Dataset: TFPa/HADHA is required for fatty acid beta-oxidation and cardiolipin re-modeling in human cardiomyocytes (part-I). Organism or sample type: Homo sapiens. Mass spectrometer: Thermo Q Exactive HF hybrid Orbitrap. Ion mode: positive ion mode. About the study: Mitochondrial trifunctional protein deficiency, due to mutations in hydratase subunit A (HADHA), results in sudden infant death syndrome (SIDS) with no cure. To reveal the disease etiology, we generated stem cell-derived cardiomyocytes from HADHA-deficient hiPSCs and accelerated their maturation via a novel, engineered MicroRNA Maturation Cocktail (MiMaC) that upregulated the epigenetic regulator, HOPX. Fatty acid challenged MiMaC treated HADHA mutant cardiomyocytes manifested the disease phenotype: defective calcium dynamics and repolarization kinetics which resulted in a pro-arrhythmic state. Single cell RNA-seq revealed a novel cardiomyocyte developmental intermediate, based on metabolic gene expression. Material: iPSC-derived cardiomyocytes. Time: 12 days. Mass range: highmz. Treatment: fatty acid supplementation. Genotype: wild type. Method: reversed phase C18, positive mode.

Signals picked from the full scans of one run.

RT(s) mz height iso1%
259 1867.9791 5.1e4 88
259 1828.0076 5.1e4 69
259 1630.0369 4.0e4 96
259 1680.0553 2.2e5 96
259 1791.0531 1.0e5 -
259 1694.0566 9.9e4 93
259 1787.5301 7.2e4 82
259 1823.5377 6.1e4 145
259 1611.0410 5.9e4 96
259 1798.5161 5.4e4 114
259 1387.2476 4.8e4 93
259 1810.5158 4.2e4 -
259 1854.0021 4.1e4 -
259 1398.7424 4.0e4 88
259 1864.9950 3.9e4 -
259 1641.0907 3.5e4 -
260 1836.0380 3.3e5 129
260 1765.0408 2.5e5 -
260 1839.0465 9.4e4 -
260 1382.7759 9.3e4 176
260 1789.5506 9.2e4 186
260 1380.2698 7.8e4 84
260 1358.7767 7.6e4 97
260 1811.5392 7.5e4 207
260 1845.9884 6.9e4 65
260 1836.5389 6.6e4 -
260 1369.2754 6.1e4 106
260 1412.2562 5.8e4 -
260 1832.0246 5.7e4 91
260 1808.5228 5.1e4 258
260 1412.7578 5.0e4 -
260 1833.5262 4.9e4 66
260 1893.9926 4.4e4 154
260 1765.5472 4.3e4 -
260 1753.5410 4.3e4 -
260 1841.5048 4.3e4 -
260 1842.0057 4.2e4 -
260 1346.7719 3.8e4 139
260 1863.0043 3.7e4 -
260 1866.9991 3.5e4 -
260 1814.5562 1.6e5 80
260 1596.0813 7.6e4 85
260 1776.0204 4.9e4 120
260 1819.5269 3.5e4 163
261 1784.0371 3.8e4 -
261 1787.1304 3.7e5 102
261 1706.0726 3.6e5 114
261 1838.0442 2.2e5 -
261 1730.0683 1.7e5 93
261 1669.0518 1.5e5 136
261 1692.0388 1.4e5 73
261 1484.0678 1.4e5 93
261 1808.0338 1.2e5 -
261 1790.5525 1.1e5 -
261 1830.0177 1.0e5 109
261 1358.2734 9.6e4 -
261 1658.0683 9.0e4 -
261 1825.0359 7.9e4 148
261 1753.0467 7.7e4 78
261 1589.0599 7.6e4 -
261 1803.0547 6.9e4 135
261 1779.0603 6.4e4 -
261 1714.0197 6.2e4 -
261 1841.0028 6.2e4 -
261 1526.0468 6.2e4 -
261 1384.5182 5.8e4 -
261 1565.0596 5.8e4 86
261 1779.5535 5.6e4 -
261 1619.0576 5.5e4 125
261 1783.5385 5.3e4 -
261 1419.0883 5.2e4 69
261 1724.0659 5.1e4 -
261 1644.0586 4.9e4 -
261 1744.5262 4.8e4 -
261 1272.8118 4.8e4 -
261 1847.9927 4.8e4 -
261 1346.9546 4.6e4 -
261 1379.7645 4.6e4 -
261 1822.5383 4.6e4 -
261 1747.5365 4.3e4 120
261 1840.0354 4.2e4 -
261 1759.5451 4.0e4 -
261 1769.5513 3.6e4 93
261 1529.0780 3.8e5 87
261 1553.0764 2.7e5 71
261 1684.0898 1.9e5 104
261 1579.0952 1.2e5 89
261 1503.0631 1.1e5 105
261 1332.9796 1.0e5 163
261 1603.0930 8.2e4 85
261 1758.0248 5.7e4 103
261 1701.1224 5.5e4 -
261 1411.7535 5.1e4 -
261 1534.0787 5.0e4 -
261 1866.0052 4.3e4 -
261 1368.7720 4.2e4 -
261 1830.5156 4.1e4 275
261 1377.2579 3.6e4 -
261 1725.5450 3.5e4 -
261 1837.5356 6.0e4 -
261 1736.5428 3.5e4 145
261 1637.0617 4.1e5 93
261 1209.7468 3.7e5 74
261 1560.1011 2.0e5 86
261 1551.0591 2.0e5 82
261 1434.0550 1.7e5 93
261 1729.0596 1.3e5 -
261 1665.0994 1.3e5 113
261 1688.0873 1.0e5 58
261 1748.0393 9.6e4 -
261 1738.0879 9.6e4 43
261 1575.0605 9.5e4 71
261 1294.7789 9.5e4 78
261 1244.7851 8.0e4 -
261 1590.0680 7.3e4 -
261 1384.0149 6.5e4 107
261 1525.0411 5.3e4 -
261 1629.1146 5.0e4 -
261 1385.5196 4.9e4 -
261 1746.5364 4.5e4 -
261 1334.9885 4.0e4 -
261 1697.0675 4.0e4 -
261 1755.0424 3.8e4 -
261 1540.3735 3.5e4 -
261 1651.0908 3.5e4 -
262 1324.2618 4.8e4 54
262 1233.7675 3.8e4 -
262 1749.5314 3.5e4 -
262 1728.0522 1.4e5 -
262 1539.6555 5.9e4 -
262 1245.7857 5.6e4 -
262 1249.9584 4.9e4 -
262 1780.0153 4.0e4 -
262 1299.2531 3.7e4 -
262 1778.5268 3.5e4 -
262 1711.5275 3.4e4 -
262 1587.0396 4.5e4 117
262 1295.7814 3.5e4 -
263 1659.0472 1.6e5 120
263 1687.0843 1.4e5 -
263 1752.0516 9.4e4 -
263 1750.0345 8.6e4 -
263 1788.0163 7.3e4 70
263 1710.0669 6.8e4 65
263 1294.2763 6.3e4 -
263 1573.0463 5.0e4 -
263 1735.0203 4.6e4 114
263 1337.2686 3.7e4 -
263 1572.8675 3.7e4 98
263 1784.0155 3.5e4 -
263 1265.7108 1.8e5 78
263 1307.6985 1.8e5 53
263 1271.7174 6.2e4 58
263 1719.0503 4.2e4 -
263 1802.9774 3.8e4 -
263 1708.5266 3.7e4 -
263 1769.0881 7.7e4 -
263 1791.0513 6.6e4 -
263 1813.0518 5.8e4 -
263 1365.6524 3.9e4 58
264 1790.0608 7.6e4 -
264 1745.0806 5.8e4 -
264 1614.0690 5.4e4 -
264 1789.0533 4.8e4 -
264 1363.5116 3.7e4 -
265 1362.5079 6.1e4 98
265 1635.0477 5.7e4 -
265 1362.0069 4.3e4 -
265 1636.0515 5.2e4 -
266 1486.0845 4.1e4 103
266 1220.7322 3.7e4 -
267 1219.7285 5.5e4 -
267 1508.0663 4.2e4 -
267 1509.0687 3.9e4 -
267 1533.0706 4.5e4 -
267 1497.0986 4.2e4 -
267 1522.1054 3.7e4 -
268 1547.1217 1.1e5 86
268 1253.7796 9.7e4 68
268 1624.0767 5.2e4 -
268 1391.5301 4.9e4 -
268 1521.1015 4.9e4 -
268 1616.0460 4.4e4 -
268 1392.0325 4.0e4 -
268 1682.0422 3.5e4 -
268 1275.7585 2.8e5 72
268 1608.1047 2.5e5 -
268 1558.0862 2.0e5 96
268 1661.0645 7.9e4 -
268 1582.0906 7.3e4 93
268 1602.0919 7.0e4 -
268 1644.0598 6.0e4 86
268 1498.1034 4.4e4 93
268 1264.2857 4.2e4 81
268 1622.0566 4.2e4 110
268 1666.0790 4.2e4 -
268 1733.9841 4.1e4 -
268 1525.1406 4.1e4 120
268 1294.2701 4.0e4 -
268 1245.3081 3.7e4 86
268 1758.9833 3.7e4 -
268 1206.3300 6.0e4 -
268 1218.8301 5.8e4 84
268 1647.0531 4.2e4 -
268 1688.0622 4.0e4 -
268 1771.9970 3.8e4 -
268 1235.8014 3.6e4 80
268 1593.0778 3.5e4 -
268 1244.8031 5.1e4 -
268 1694.0624 5.1e4 54
268 1252.2808 3.9e4 88
268 1714.0887 3.7e4 -
268 1707.0304 3.5e4 105
268 1267.7472 4.3e4 -
269 1634.1221 2.9e5 100
269 1609.1081 2.6e5 51
269 1534.0837 1.0e5 94
269 1711.0777 9.8e4 83
269 1650.0808 6.2e4 67
269 1605.0962 4.4e4 -
269 1743.0109 4.2e4 -
269 1692.0824 4.1e4 115
269 1218.3239 3.9e4 -
269 1727.0327 3.9e4 -
269 1655.0389 3.8e4 -
269 1592.0699 3.7e4 -
269 1286.7888 3.7e4 -
269 1235.3048 3.6e4 121
269 1584.1030 3.6e5 96
269 1536.1027 2.4e5 89
269 1512.1030 1.2e5 98
269 1639.0771 8.1e4 108
269 1206.8324 7.1e4 82
269 1642.0693 6.1e4 96
269 1617.0673 5.0e4 81
269 1667.0974 4.5e4 86
269 1669.0608 4.1e4 99
269 1647.0726 4.0e4 122
269 1765.0075 3.8e4 -
269 1706.0330 3.7e4 -
269 1769.0176 3.5e4 98
269 1676.0680 3.5e4 90
269 1689.1046 1.1e5 88
269 1662.0670 7.9e4 114
269 1685.0649 7.7e4 91
269 1706.1646 4.8e4 110
269 1760.9914 4.4e4 121
269 1231.3309 3.9e4 137
269 1672.0602 3.6e4 91
269 1341.4020 1.4e5 105
269 1265.2923 4.8e4 81
269 1244.2979 4.2e4 -
269 1701.0184 4.1e4 78
269 1240.2794 4.1e4 -
269 1274.7891 3.9e4 -
269 1704.0448 3.8e4 -
269 1787.0024 3.7e4 81
269 1245.7958 3.6e4 -
269 1741.0147 3.5e4 -
269 1223.8039 3.5e4 -
269 1719.0007 3.4e4 62
270 1340.8998 7.4e4 -
270 1627.0961 6.5e4 94
270 1577.0778 1.1e5 84
270 1653.0969 5.8e4 -
270 1605.1137 5.2e4 61
270 1675.0808 4.7e4 105
270 1653.1201 5.6e4 -
270 1599.0626 1.1e5 84
270 1654.1124 4.8e4 -
270 1581.1145 4.0e4 82
270 1527.0638 1.0e5 80
270 1549.0451 9.9e4 88
270 1604.1049 7.0e4 -
270 1625.0843 6.5e4 -
270 1852.2259 5.0e4 101
270 1505.0808 4.5e4 -
270 1804.2184 3.8e4 -
271 1618.0586 5.2e4 -
271 1802.2116 4.7e4 109
271 1641.0497 4.3e4 -
271 1506.0851 3.7e4 41
271 1597.0629 5.3e4 -
271 1520.0424 3.9e4 -
271 1564.0097 3.6e4 80
273 1828.2310 1.2e5 113
273 1561.1066 8.7e4 -
273 1629.1191 6.7e4 110
273 1651.1035 7.8e4 76
273 1649.0909 4.6e4 -
273 1283.6736 4.0e4 -
273 1301.7721 3.6e4 70
273 1607.1403 3.5e4 86
273 1225.7184 2.9e5 -
273 1691.1180 1.1e5 104
273 1713.1057 8.5e4 106
273 1610.1228 6.6e4 90
273 1219.7020 5.6e4 -
273 1672.0935 4.3e4 97
273 1405.9196 4.3e4 -
273 1647.0743 3.8e4 -
273 1435.9024 3.5e4 60
273 1225.3197 4.3e4 36
273 1406.4207 7.5e4 46
273 1406.9245 6.1e4 38
274 1226.7219 1.9e5 40
274 1645.0828 5.8e4 -
274 1671.0957 4.9e4 -
274 1232.2971 4.6e4 -
274 1568.1393 3.9e4 -
274 1670.1174 3.8e4 -
274 1230.7805 9.7e4 61
274 1644.0762 5.8e4 -
274 1646.0884 5.4e4 -
274 1664.0425 4.3e4 -
274 1729.0602 3.8e4 69
274 1684.0863 6.3e4 98
274 1605.0902 4.9e4 -
274 1666.0831 4.4e4 72
275 1661.0422 5.7e4 -
275 1706.0762 5.6e4 88
275 1652.0728 3.5e4 -
275 1619.0546 7.0e4 -
275 1598.0659 4.9e4 -
275 1623.0709 4.8e4 -
275 1609.5579 4.1e4 67
275 1572.0730 3.8e5 91
275 1594.0539 2.3e5 100
275 1616.0359 1.9e5 109
275 1575.0602 1.7e5 70
275 1229.7765 1.3e5 -
275 1591.0518 8.4e4 85
275 1585.0521 8.0e4 -
275 1561.5755 6.3e4 -
275 1668.0893 6.1e4 -
275 1610.0033 5.5e4 -
275 1590.0274 4.8e4 -
276 1505.0896 3.4e5 87
276 1550.1002 3.3e5 87
276 1516.0643 2.9e5 93
276 1553.0800 2.7e5 75
276 1522.5798 2.6e5 -
276 1873.8678 2.1e5 -
276 1546.0801 1.9e5 76
276 1527.0612 1.6e5 98
276 1542.0625 1.2e5 106
276 1571.0783 9.7e4 -
276 1530.0650 8.9e4 -
276 1921.8524 6.7e4 -
276 1552.5682 6.6e4 -
276 1853.8742 1.9e5 -
276 1499.0904 1.7e5 -
276 1851.3772 1.4e5 106
276 1831.8820 1.4e5 168
276 1506.5831 1.3e5 -
276 1857.8747 1.3e5 -
276 1855.3767 1.3e5 128
276 1866.8802 1.3e5 -
276 1501.5869 1.2e5 -
276 1840.3801 1.0e5 117
276 1947.8233 4.4e4 -
277 1491.0861 3.3e5 61
277 1480.5821 2.7e5 51
277 1462.6082 2.2e5 68
277 1820.3826 2.1e5 126
277 1448.6094 2.1e5 280
277 1823.3789 2.0e5 115
277 1467.6132 2.0e5 -
277 1470.6048 1.9e5 220
277 1818.8826 1.7e5 163
277 1491.6015 1.7e5 120
277 1461.6019 1.5e5 -
277 1485.5949 1.5e5 -
277 1441.0763 1.5e5 -
277 1842.8821 1.5e5 60
277 1837.3735 1.4e5 -
277 1896.8437 1.4e5 -
277 1847.8739 1.2e5 -
277 1499.5830 1.1e5 -
277 1935.8191 9.9e4 -
277 1421.1064 9.4e4 -
277 1784.9019 2.9e5 74
277 1897.8394 2.7e5 -
277 1821.8840 2.1e5 -
277 1844.3792 2.0e5 -
277 1788.4009 2.0e5 64
277 1917.8308 1.7e5 -
277 1436.6143 1.7e5 262
277 1682.2997 1.3e5 -
277 1478.5896 1.1e5 -
277 1802.8977 9.3e4 163
278 1425.1174 3.7e5 161
278 1432.6017 2.9e5 -
278 1784.4056 2.8e5 97
278 1406.8824 2.3e5 -
278 1776.3982 2.1e5 204
278 1788.9032 2.0e5 81
278 1825.8883 1.8e5 150
278 1928.8219 1.6e5 -
278 1682.9665 1.5e5 -
